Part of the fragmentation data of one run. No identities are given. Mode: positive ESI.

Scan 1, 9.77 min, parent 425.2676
123.117 5
202.171 4
202.927 4
237.080 4
293.878 4
301.152 4
312.848 5
321.039 4
357.059 5
358.203 5
369.210 5
369.350 5
383.199 5
425.266 100

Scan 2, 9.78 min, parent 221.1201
98.975 5
102.970 2
107.085 3
112.989 4
131.001 11
149.012 7
167.026 5
190.092 3
195.102 3
202.902 3
211.114 4
212.071 3
212.114 8
221.120 100

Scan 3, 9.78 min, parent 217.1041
123.021 6
133.928 11
135.930 5
149.008 10
151.942 11
157.026 7
171.999 8
174.983 5
175.951 6
176.979 5
197.113 6
206.127 11
207.053 5
217.105 100

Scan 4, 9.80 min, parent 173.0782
102.968 8
116.970 9
119.976 11
131.928 18
132.954 11
133.926 10
149.939 5
150.940 16
151.021 9
151.944 10
153.960 13
155.970 8
173.078 100

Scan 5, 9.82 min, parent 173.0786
85.064 9
90.975 7
97.063 6
100.110 6
119.976 10
130.060 9
131.952 7
131.973 5
131.998 9
133.936 11
149.940 10
150.973 6
167.974 6
173.079 100

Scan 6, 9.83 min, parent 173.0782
97.933 8
126.105 13
130.963 7
131.930 22
132.094 6
132.885 7
139.970 7
149.943 15
149.961 7
155.973 7
156.104 6
167.985 10
168.976 6
173.079 100

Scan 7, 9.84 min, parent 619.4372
123.996 5
184.071 9
323.069 5
343.875 4
398.185 5
401.265 4
438.349 5
439.343 6
484.932 5
511.737 5
524.387 4
616.347 6
616.673 5
619.441 100

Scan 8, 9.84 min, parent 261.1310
121.101 9
126.033 12
133.098 10
135.081 9
149.019 18
157.007 9
157.065 12
167.027 9
168.999 8
171.012 11
190.986 10
221.047 12
259.281 8
261.134 100

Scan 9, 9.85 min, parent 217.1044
104.988 8
128.985 10
133.932 14
149.016 13
156.893 8
163.985 9
167.040 8
185.865 10
192.918 8
197.120 8
199.119 8
203.183 13
206.138 12
217.104 100

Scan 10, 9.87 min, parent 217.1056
121.103 6
123.116 7
130.999 7
132.013 9
148.031 7
149.015 31
170.980 7
175.144 8
176.014 8
176.066 9
197.118 68
200.967 7
206.124 33
217.102 100

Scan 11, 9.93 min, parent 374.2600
97.062 12
137.047 11
151.103 13
207.934 11
263.243 14
272.973 11
315.182 10
319.193 12
328.677 9
337.206 30
341.178 22
342.193 12
372.105 12
374.259 100

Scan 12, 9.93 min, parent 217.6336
81.074 14
95.089 28
131.001 100
133.036 17
133.960 13
149.010 34
165.154 17
167.975 15
194.986 14
196.085 18
197.079 14
197.122 74
206.124 68
207.129 40

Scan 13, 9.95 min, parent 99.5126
74.939 21
79.000 39
85.868 19
87.005 30
88.005 100
97.009 57
97.035 31

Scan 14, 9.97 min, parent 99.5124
77.999 40
87.002 100
88.005 51
97.010 82
98.008 48

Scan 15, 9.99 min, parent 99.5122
87.006 59
88.004 84
89.003 25
97.009 100

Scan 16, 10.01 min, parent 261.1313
104.960 85
118.954 62
136.005 79
147.947 68
177.079 76
184.059 100
184.886 47
195.985 88
198.959 56
217.997 53
235.953 82
241.112 41
254.997 56
258.893 68

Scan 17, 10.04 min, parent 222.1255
80.948 8
81.067 13
105.071 11
131.008 8
133.075 11
146.050 9
149.011 11
157.968 10
170.109 9
175.976 9
184.886 25
198.013 10
218.971 15
222.126 100

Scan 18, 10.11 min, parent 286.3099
113.058 59
116.936 51
136.931 63
143.008 51
222.932 45
232.873 53
235.902 41
243.889 49
245.880 41
251.912 100
261.048 59
261.934 43
262.895 47
270.162 45

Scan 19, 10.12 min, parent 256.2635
80.948 14
114.079 9
178.984 7
186.093 7
198.859 7
209.980 7
214.986 8
216.975 10
226.049 6
229.947 6
231.896 9
234.904 7
238.915 13
256.265 100

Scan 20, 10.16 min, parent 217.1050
98.981 6
117.956 5
133.930 19
151.938 16
153.934 6
158.102 4
169.951 8
171.947 5
176.924 4
176.952 8
178.988 7
192.978 6
195.967 4
217.107 100

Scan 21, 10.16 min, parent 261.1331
85.103 18
153.006 11
162.139 9
183.003 5
185.137 16
186.951 11
220.891 8
221.877 6
237.894 6
259.284 6
261.131 100

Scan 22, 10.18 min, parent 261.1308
118.964 10
142.045 12
196.007 8
231.878 8
237.030 21
244.117 10
261.128 100

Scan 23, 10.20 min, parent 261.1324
83.022 8
123.113 15
135.000 15
142.997 12
158.947 9
163.900 10
163.926 10
180.865 10
189.083 12
194.012 10
219.042 10
220.856 9
233.892 12
261.130 100

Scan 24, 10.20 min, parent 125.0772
80.052 43
96.045 35
100.993 26
115.966 100
116.972 71

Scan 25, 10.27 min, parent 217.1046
123.106 3
133.929 10
137.134 6
142.122 3
148.952 5
151.888 4
154.936 5
158.983 4
171.140 3
174.062 3
174.957 12
202.098 3
212.998 3
217.105 100

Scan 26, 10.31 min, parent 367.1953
140.034 6
169.016 7
195.141 9
199.059 7
209.132 6
221.993 7
231.069 5
261.175 8
264.978 8
268.138 10
331.755 11
365.134 10
365.202 9
367.193 100

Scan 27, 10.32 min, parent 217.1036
132.962 5
141.945 4
151.936 4
157.051 5
159.005 4
174.956 12
176.954 9
177.101 4
191.971 5
192.911 5
195.969 6
199.166 5
203.180 4
217.106 100

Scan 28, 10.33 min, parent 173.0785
90.902 7
92.048 17
108.019 17
128.981 10
131.925 40
132.102 11
132.956 11
133.925 9
143.122 11
156.977 8
173.077 100

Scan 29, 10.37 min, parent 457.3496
85.027 4
144.102 3
184.072 6
209.062 4
220.073 3
285.104 3
329.276 3
339.222 3
341.184 3
416.840 3
424.108 4
434.817 3
436.785 3
457.348 100

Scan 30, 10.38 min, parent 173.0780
124.078 7
130.048 11
131.948 8
133.930 7
149.939 7
151.939 6
155.976 10
159.013 12
163.968 16
167.950 7
173.078 100

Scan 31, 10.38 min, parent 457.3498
85.029 5
135.002 4
234.024 3
259.101 3
294.152 3
339.217 4
376.786 4
381.177 4
388.809 3
413.222 7
436.283 3
450.430 3
455.355 5
457.347 100

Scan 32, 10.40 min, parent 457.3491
85.026 12
132.988 3
139.968 4
163.123 4
194.891 4
234.039 5
240.170 3
267.800 4
267.956 3
309.095 4
341.169 3
393.966 3
427.288 5
457.350 100

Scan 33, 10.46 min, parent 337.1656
153.022 9
169.011 8
173.025 13
179.045 9
184.989 8
185.008 11
189.014 8
199.001 10
205.029 8
233.074 9
264.871 9
294.906 8
335.147 12
337.170 100

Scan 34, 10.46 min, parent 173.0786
109.098 12
154.960 15
163.835 5
173.076 100

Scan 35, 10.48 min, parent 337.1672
114.987 10
153.022 8
170.997 10
174.988 12
189.006 8
197.018 8
198.999 15
201.001 8
205.051 8
253.074 10
269.085 7
271.134 9
335.177 12
337.167 100

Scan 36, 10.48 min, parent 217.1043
86.975 5
93.070 7
95.088 8
98.059 8
130.997 7
133.931 13
149.007 8
149.138 10
151.936 13
152.939 11
153.935 6
174.955 6
207.135 12
217.104 100

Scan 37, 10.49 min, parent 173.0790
100.037 9
128.939 8
130.044 6
130.924 11
142.948 8
143.974 11
144.078 9
148.943 12
154.936 10
173.079 100

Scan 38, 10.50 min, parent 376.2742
131.001 5
135.115 4
244.150 14
265.251 15
293.116 8
321.209 7
339.162 11
339.221 27
340.176 7
354.284 5
357.239 9
357.297 5
374.304 5
376.273 100

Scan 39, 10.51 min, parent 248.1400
84.043 12
84.095 17
118.963 13
124.088 100
145.963 13
145.981 15
147.952 12
166.104 12
166.990 16
174.966 15
206.035 12
217.119 14
221.124 25
221.151 16

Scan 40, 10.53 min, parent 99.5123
88.004 59
89.502 21
90.506 16
97.011 33
99.513 100

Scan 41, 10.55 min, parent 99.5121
79.000 47
87.007 53
88.003 77
92.027 23
97.010 100
97.026 76
98.000 47

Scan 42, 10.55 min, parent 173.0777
84.079 7
130.009 7
130.942 8
132.957 7
133.928 17
151.938 18
173.079 100

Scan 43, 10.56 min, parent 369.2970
107.966 6
120.079 6
125.031 7
157.088 7
158.958 6
159.048 8
179.080 6
180.882 6
208.030 7
282.952 7
321.893 7
353.307 6
358.726 9
369.298 100

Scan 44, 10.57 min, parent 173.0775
103.972 3
119.083 8
128.016 10
128.106 8
133.931 16
141.009 7
150.963 9
154.960 5
156.875 7
167.969 7
173.080 100

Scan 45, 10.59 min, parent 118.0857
116.971 13
117.054 8
117.068 7
117.959 19
118.086 100

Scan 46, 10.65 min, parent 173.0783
86.097 9
90.949 11
113.938 8
126.969 12
130.064 15
131.932 7
133.930 8
149.959 9
154.968 12
162.972 12
173.077 100

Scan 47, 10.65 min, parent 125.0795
80.050 46
82.947 31
115.872 24
116.969 100

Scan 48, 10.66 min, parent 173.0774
90.947 7
128.108 6
132.890 6
133.929 11
145.075 8
150.932 6
151.938 10
173.079 100

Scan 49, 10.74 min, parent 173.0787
106.937 7
128.994 12
130.060 19
131.118 10
131.925 9
132.926 8
133.933 13
141.962 13
149.922 9
153.936 8
156.103 14
173.080 100

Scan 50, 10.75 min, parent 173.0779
128.104 10
130.936 7
131.077 6
132.957 8
133.925 12
137.970 13
143.977 8
148.941 15
149.963 12
151.937 32
155.972 16
167.966 6
173.077 100

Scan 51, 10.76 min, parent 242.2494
115.965 7
145.076 9
178.963 11
180.973 8
181.159 10
183.006 7
184.977 8
199.909 8
219.053 5
220.946 8
228.894 9
231.120 14
242.247 100

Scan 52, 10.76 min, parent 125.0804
80.046 50
81.059 48
97.073 39
102.969 28
108.956 41
115.963 33
116.970 45
125.077 100

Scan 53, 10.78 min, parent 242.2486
85.098 7
111.120 4
114.956 10
116.971 7
201.108 7
201.969 5
218.959 4
228.899 6
233.905 7
238.887 3
242.252 100

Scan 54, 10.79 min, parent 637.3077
147.120 9
167.033 5
175.021 6
239.046 6
265.014 5
337.026 35
393.091 16
525.175 17
526.194 9
527.178 5
534.144 5
581.243 65
582.246 20
637.305 100

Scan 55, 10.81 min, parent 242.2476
97.100 8
141.985 7
158.945 9
174.999 11
178.964 13
218.044 15
226.180 6
242.246 100

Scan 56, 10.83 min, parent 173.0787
79.019 10
89.907 7
118.068 5
128.109 9
130.060 20
131.920 10
131.948 10
133.923 18
148.942 12
173.079 100

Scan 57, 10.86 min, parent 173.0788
104.993 5
114.092 6
130.060 15
133.930 18
146.044 12
151.942 11
169.948 7
173.077 100

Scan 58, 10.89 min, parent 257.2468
81.069 11
109.093 12
178.170 10
187.179 10
196.095 9
209.977 6
213.112 8
213.859 7
216.163 16
239.146 8
257.250 100

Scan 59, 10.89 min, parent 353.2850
77.005 4
140.073 4
147.085 8
163.116 5
240.065 5
243.097 4
293.110 4
293.180 4
331.175 4
331.308 8
333.311 4
344.301 4
351.252 6
353.283 100

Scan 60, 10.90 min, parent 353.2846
103.884 10
141.094 8
171.043 9
187.109 15
205.116 8
240.068 14
306.136 10
328.137 8
331.305 8
333.201 9
334.010 9
349.190 10
351.163 9
353.284 100

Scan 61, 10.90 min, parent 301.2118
83.087 10
90.981 11
91.052 8
162.910 7
165.154 8
227.065 13
240.243 6
241.235 7
242.855 10
245.157 9
258.249 43
277.904 9
283.236 8
301.213 100

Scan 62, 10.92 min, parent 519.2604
87.042 4
211.091 4
251.044 5
307.113 10
309.296 4
361.212 4
363.178 6
380.270 5
419.234 5
460.683 5
475.317 5
503.291 4
516.396 6
519.262 100

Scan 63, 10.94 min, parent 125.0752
78.036 18
82.945 14
83.061 16
125.076 100

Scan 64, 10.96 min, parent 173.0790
116.972 11
130.930 7
151.025 10
173.079 100

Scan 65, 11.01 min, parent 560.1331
84.046 22
141.821 21
225.065 44
267.004 33
300.062 35
373.078 20
374.100 29
389.727 19
417.269 22
463.274 23
506.110 25
516.945 20
531.392 23
560.133 100

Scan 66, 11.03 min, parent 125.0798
107.032 43
107.064 100
115.963 77
116.971 73
117.958 38

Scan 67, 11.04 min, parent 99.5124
88.002 100
96.808 30
97.010 68
97.239 68
97.542 25

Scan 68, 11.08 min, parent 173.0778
130.059 8
138.994 12
156.888 8
173.078 100

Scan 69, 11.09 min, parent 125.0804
84.043 10
116.974 34
125.084 100

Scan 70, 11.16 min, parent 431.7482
86.098 36
125.000 20
169.011 18
183.011 14
184.077 100
193.012 12
211.029 25
215.018 22
241.046 12
277.062 12
345.683 14
383.158 15
391.228 12
419.255 26

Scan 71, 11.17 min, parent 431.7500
86.095 63
125.001 27
163.015 19
164.995 17
170.026 19
181.026 17
184.073 100
199.002 29
200.999 17
248.036 17
297.117 22
305.140 20
382.170 44
385.170 17

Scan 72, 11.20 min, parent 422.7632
86.089 11
117.077 11
163.016 19
166.072 10
171.129 10
180.967 10
237.002 9
267.087 8
331.217 9
367.193 100
368.193 27
381.277 9
389.255 9
421.194 11

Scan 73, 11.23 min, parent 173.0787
128.105 7
130.062 6
157.975 7
173.080 100

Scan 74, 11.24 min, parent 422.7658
121.072 11
124.998 10
197.022 8
235.131 8
272.196 8
295.265 10
301.160 12
335.178 8
367.198 100
368.195 22
378.683 9
385.215 11
403.246 8
422.763 33

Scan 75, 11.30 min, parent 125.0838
115.965 31
125.081 100

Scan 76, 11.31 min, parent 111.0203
78.999 47
88.005 100
89.001 18
91.005 7
93.002 13
97.008 43
98.981 16
100.014 57
101.010 17
106.014 20
109.018 18

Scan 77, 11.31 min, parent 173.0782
113.961 7
126.125 4
128.112 13
130.058 17
154.968 4
173.079 100

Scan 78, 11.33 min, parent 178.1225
94.896 4
119.048 9
135.924 5
145.977 6
178.124 100

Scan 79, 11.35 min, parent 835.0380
184.071 83
478.335 83
479.337 25
496.233 23
550.334 68
551.331 22
623.505 33
647.501 23
657.483 24
771.492 24
772.489 30
831.567 59
832.504 20
835.033 100

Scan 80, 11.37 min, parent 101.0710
98.009 20
101.071 100

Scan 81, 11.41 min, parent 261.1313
91.053 11
135.004 9
159.025 6
191.111 12
220.864 14
238.142 8
238.896 6
261.129 100

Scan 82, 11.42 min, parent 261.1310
133.961 7
138.132 11
147.082 12
150.095 6
165.093 5
199.127 6
206.118 10
216.964 7
220.863 16
226.874 8
261.131 100

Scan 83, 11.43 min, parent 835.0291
146.980 22
184.074 71
185.077 16
363.990 37
478.326 80
479.343 18
496.227 19
550.331 78
551.328 18
623.514 27
831.559 90
832.584 37
833.527 27
835.034 100

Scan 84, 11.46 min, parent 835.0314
147.985 31
184.075 72
478.330 88
479.324 31
480.341 24
496.228 30
550.330 69
551.334 47
626.507 33
647.504 27
772.487 29
831.557 68
832.581 37
835.032 100

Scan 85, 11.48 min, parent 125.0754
78.036 64
80.049 72
83.061 100
107.062 58
115.940 56
116.969 64

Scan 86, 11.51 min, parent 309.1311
214.217 11
218.865 12
240.265 9
268.304 12
268.994 16
270.287 15
273.856 13
284.040 19
288.017 14
293.108 9
305.909 10
309.128 100

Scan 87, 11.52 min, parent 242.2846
121.104 62
133.969 32
201.978 71
233.899 100
236.901 68

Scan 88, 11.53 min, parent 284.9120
128.961 66
133.975 34
181.141 49
220.868 32
229.899 56
233.896 40
235.900 69
238.876 34
239.149 46
243.892 44
252.926 38
261.871 34
261.895 59
279.912 100

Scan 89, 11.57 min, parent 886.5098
146.982 29
283.023 15
550.335 10
623.502 17
645.482 28
769.492 32
770.487 36
828.556 87
829.561 26
830.565 11
870.438 12
882.705 11
883.558 12
886.513 100

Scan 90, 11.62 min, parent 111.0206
78.999 8
83.993 4
88.005 43
97.009 100
98.000 7
106.013 8
109.020 10

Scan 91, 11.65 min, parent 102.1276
101.071 100
102.054 19
102.073 9
102.128 22

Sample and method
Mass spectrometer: maXis
Run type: pooled QC
Data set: CalTech murine model autism study
Tags: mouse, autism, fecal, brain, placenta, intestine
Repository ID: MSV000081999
